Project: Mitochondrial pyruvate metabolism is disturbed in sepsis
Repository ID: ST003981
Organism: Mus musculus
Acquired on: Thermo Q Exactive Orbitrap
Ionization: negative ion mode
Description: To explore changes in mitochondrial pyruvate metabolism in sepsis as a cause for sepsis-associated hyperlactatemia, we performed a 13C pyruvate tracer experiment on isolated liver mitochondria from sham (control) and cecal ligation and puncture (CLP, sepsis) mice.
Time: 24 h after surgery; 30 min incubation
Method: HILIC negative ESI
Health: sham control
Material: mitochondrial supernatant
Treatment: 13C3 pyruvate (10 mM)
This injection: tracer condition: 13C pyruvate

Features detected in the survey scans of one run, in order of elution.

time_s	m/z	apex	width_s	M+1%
48	233.867	7.0e6	4	-
48	99.926	4.8e6	4	-
48	132.923	4.0e6	3	-
48	232.869	4.0e6	5	-
48	114.934	3.0e6	7	-
48	113.926	2.3e6	3	-
48	131.944	2.2e6	3	-
48	410.826	2.1e6	3	-
48	200.859	1.9e6	2	-
48	118.927	1.7e6	7	-
48	101.934	1.5e6	2	-
48	234.864	1.4e6	4	-
48	230.869	1.1e6	2	-
48	128.950	1.1e6	2	-
48	234.867	7.4e5	4	-
48	98.939	6.5e5	2	-
48	293.887	6.1e5	3	-
48	206.843	5.7e5	3	-
48	133.924	4.7e5	3	-
48	235.865	4.6e5	3	-
48	201.859	4.2e5	2	-
48	216.853	2.5e6	4	-
48	217.853	4.8e5	4	-
48	333.791	3.1e5	3	-
48	188.879	3.0e5	3	-
49	142.944	3.8e5	14	-
49	174.934	1.3e6	14	-
49	159.939	1.3e6	14	11
49	156.945	5.7e5	14	-
53	161.046	3.3e6	9	-
53	101.024	2.5e6	9	-
53	125.024	9.5e5	18	-
55	235.979	4.2e5	6	-
56	117.929	3.1e6	15	-
56	72.009	6.4e5	28	-
57	156.103	3.2e6	39	-
58	302.962	7.9e5	6	-
58	353.941	6.0e5	5	-
59	112.986	6.3e5	35	-
59	290.952	3.4e5	28	-
59	317.975	9.1e6	29	8
59	316.977	4.8e6	30	9
60	130.944	4.8e6	15	-
60	99.009	1.1e6	3	-
60	435.946	3.7e5	26	-
60	184.136	2.0e6	3	-
60	385.962	6.6e5	14	-
60	198.931	4.6e5	12	-
60	384.965	4.5e5	14	-
60	466.969	3.6e5	9	-
60	147.030	3.0e5	16	-
61	127.001	8.1e6	4	-
61	180.088	6.1e6	3	-
61	399.978	4.0e6	11	10
61	398.981	2.7e6	11	-
61	400.976	8.9e5	12	-
61	116.972	4.7e5	12	-
62	481.982	3.0e6	8	9
62	480.984	1.6e6	8	-
62	482.979	4.7e5	9	-
62	101.024	2.9e6	13	-
62	209.004	1.7e6	8	5
62	563.986	8.4e5	6	-
62	358.993	4.4e5	7	-
63	127.001	8.8e6	8	-
63	142.020	5.5e6	9	2
63	373.009	2.1e6	6	11
63	224.023	1.2e6	7	26
63	127.997	7.0e5	9	-
63	645.989	4.7e5	6	37
63	169.048	4.7e5	10	-
63	469.029	5.1e6	5	13
63	291.006	3.1e6	8	7
63	551.032	2.2e6	5	15
63	455.012	1.3e6	6	12
63	633.035	1.3e6	5	16
63	715.037	9.9e5	5	17
63	537.016	7.8e5	6	-
63	562.988	6.1e5	8	-
63	619.020	5.9e5	5	13
63	644.991	4.1e5	6	-
63	701.022	3.5e5	6	-
63	236.007	3.2e5	9	-
64	348.141	6.7e5	8	-
64	512.149	3.4e5	5	-
64	276.991	3.1e5	9	-
64	727.991	3.1e5	5	30
65	180.088	8.8e6	6	6
65	266.139	1.6e6	9	9
65	467.967	6.6e5	10	-
65	166.072	5.0e5	10	-
65	430.145	4.4e5	6	-
65	141.020	7.7e5	5	-
66	381.007	6.0e5	6	-
66	183.130	4.5e5	11	-
66	140.121	4.0e5	12	-
66	463.011	3.6e5	6	-
67	184.136	3.7e6	9	6
67	299.005	1.1e6	11	-
67	237.005	6.4e5	23	-
68	115.921	9.9e6	5	-
68	118.030	4.7e5	48	-
69	217.002	4.7e6	28	6
69	161.045	3.2e6	16	-
69	113.024	2.1e6	25	-
69	99.009	1.1e6	14	-
69	89.024	1.0e6	46	-
69	297.025	6.7e5	25	-
69	314.977	5.2e5	30	-
69	202.987	4.5e5	28	-
69	156.991	3.3e5	31	-
69	158.939	8.0e6	8	-
69	235.978	1.2e6	38	-
69	94.030	1.2e6	48	-
73	184.136	1.5e6	2	-
74	236.971	7.5e6	4	-
74	233.867	4.4e5	27	-
75	117.929	1.8e6	23	-
75	75.009	1.2e6	23	-
75	115.921	7.5e6	2	-
76	130.944	3.2e6	23	-
78	184.136	1.6e6	8	-
79	158.939	8.9e6	14	-
79	159.939	1.0e6	25	-
83	232.975	4.1e6	25	-
83	201.957	5.3e5	27	-
83	156.945	4.3e5	25	-
85	236.971	9.5e6	19	-
85	115.921	7.4e6	11	-
85	249.977	2.3e6	28	7
85	221.957	2.2e6	27	7
85	271.939	1.9e6	26	5
85	177.968	1.7e6	21	-
85	207.967	1.0e6	28	-
85	220.960	9.4e5	27	-
85	201.025	8.1e5	29	-
85	291.987	6.6e5	28	-
85	174.954	5.4e5	28	-
85	263.993	3.3e5	28	-
86	161.045	2.8e6	26	-
86	155.002	2.4e6	29	-
86	145.051	5.4e5	50	-
86	222.955	3.2e5	27	-
87	411.934	4.3e5	27	-
88	412.932	3.1e5	26	-
89	302.232	3.6e5	31	-
91	328.122	4.2e5	4	-
91	89.926	3.5e5	6	-
91	245.114	3.3e5	3	-
91	385.040	3.3e5	3	-
92	186.100	7.0e6	4	7
92	246.120	4.2e6	4	9
92	222.076	1.4e6	4	-
92	232.105	1.4e6	4	8
92	124.066	1.2e6	4	-
92	185.093	1.0e6	4	-
92	177.965	6.6e5	4	-
92	249.095	6.0e5	4	-
92	303.037	5.7e5	4	-
92	224.073	4.4e5	4	-
92	167.083	4.4e5	4	-
92	93.049	3.3e5	4	-
92	92.043	3.3e5	4	-
92	168.089	3.1e5	4	-
93	113.024	2.0e6	24	-
93	119.035	1.5e6	47	-
93	370.921	5.6e5	26	-
93	369.923	4.9e5	27	-
93	563.183	5.4e5	4	25
94	342.110	6.4e6	2	-
94	469.117	5.2e5	3	-
94	540.050	4.1e5	3	-
95	483.132	4.5e6	3	16
95	457.049	2.3e6	15	-
95	517.071	1.2e6	3	-
95	423.110	6.2e5	3	-
95	519.066	4.6e5	3	-
95	431.023	3.7e5	11	-
95	397.027	3.6e5	13	-
95	458.046	4.0e6	14	-
95	765.226	2.5e6	9	30
96	75.916	9.6e6	3	-
96	75.916	5.2e6	2	-
96	739.143	2.2e6	9	-
96	845.275	3.3e5	6	-
96	665.214	3.1e5	6	-
96	443.139	8.7e5	7	-
96	432.134	7.8e5	7	-
96	684.254	4.9e5	3	-
96	457.155	3.4e5	5	-
96	402.116	3.3e5	5	-
97	417.123	5.5e6	5	15
97	76.028	3.9e6	4	-
97	433.119	2.4e6	5	21
97	76.027	2.3e6	4	-
97	719.201	1.9e6	6	29
97	119.035	1.9e6	6	-
97	415.108	1.8e6	6	14
97	729.229	1.6e6	5	26
97	388.108	1.0e6	7	12
